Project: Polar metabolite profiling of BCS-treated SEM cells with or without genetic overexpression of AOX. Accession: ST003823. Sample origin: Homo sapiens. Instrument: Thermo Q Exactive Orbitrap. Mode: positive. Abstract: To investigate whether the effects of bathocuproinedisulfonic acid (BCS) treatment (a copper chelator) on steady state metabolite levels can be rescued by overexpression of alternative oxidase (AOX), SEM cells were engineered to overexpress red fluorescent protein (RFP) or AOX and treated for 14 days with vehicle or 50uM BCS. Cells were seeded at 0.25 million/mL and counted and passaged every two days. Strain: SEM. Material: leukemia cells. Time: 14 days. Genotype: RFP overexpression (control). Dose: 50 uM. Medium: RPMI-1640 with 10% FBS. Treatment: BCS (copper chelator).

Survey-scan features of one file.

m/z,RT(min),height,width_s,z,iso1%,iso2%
388.033,9.03,1.6e5,9,-,-,-
516.031,9.03,1.4e5,13,-,-,-
395.079,9.03,1.3e5,16,-,-,-
111.007,9.05,5.6e5,13,-,-,-
395.024,9.05,3.2e5,21,-,-,-
146.044,9.05,3.2e5,16,-,-,-
146.980,9.05,2.3e5,49,-,-,-
127.019,9.05,1.6e5,15,-,-,-
561.091,9.05,1.5e5,12,-,-,-
562.098,9.05,1.2e5,13,-,-,-
178.071,9.05,1.1e5,21,-,-,-
233.112,9.05,1.1e5,13,-,-,-
504.552,9.05,1.0e5,10,-,-,-
339.034,9.05,8.4e4,12,-,-,-
211.064,9.05,8.3e4,10,-,-,-
133.060,9.07,5.2e5,7,-,-,-
374.128,9.07,4.0e5,9,-,-,-
369.083,9.07,3.7e5,15,-,-,-
97.028,9.07,3.6e5,13,-,-,-
333.101,9.07,2.8e5,15,-,-,-
115.039,9.07,2.4e5,12,-,-,-
92.016,9.07,2.1e5,10,-,-,-
258.053,9.07,2.1e5,35,-,-,-
367.147,9.07,1.8e5,10,-,-,-
310.038,9.07,1.8e5,15,-,-,-
213.159,9.07,1.8e5,28,-,-,-
112.023,9.07,1.5e5,7,-,-,-
339.343,9.07,1.4e5,12,-,-,-
758.072,9.07,1.2e5,13,-,-,-
131.034,9.07,9.4e4,9,-,-,-
287.047,9.07,9.0e4,10,-,-,-
332.923,9.07,7.1e4,9,-,-,-
85.028,9.10,5.7e5,19,-,-,-
500.054,9.10,2.1e5,18,-,-,-
386.090,9.10,1.5e5,29,-,-,-
950.921,9.10,1.4e5,13,-,-,-
588.083,9.10,1.4e5,24,-,-,-
532.087,9.10,1.1e5,6,-,-,-
228.231,9.10,9.7e4,37,-,-,-
252.997,9.10,7.3e4,49,-,-,-
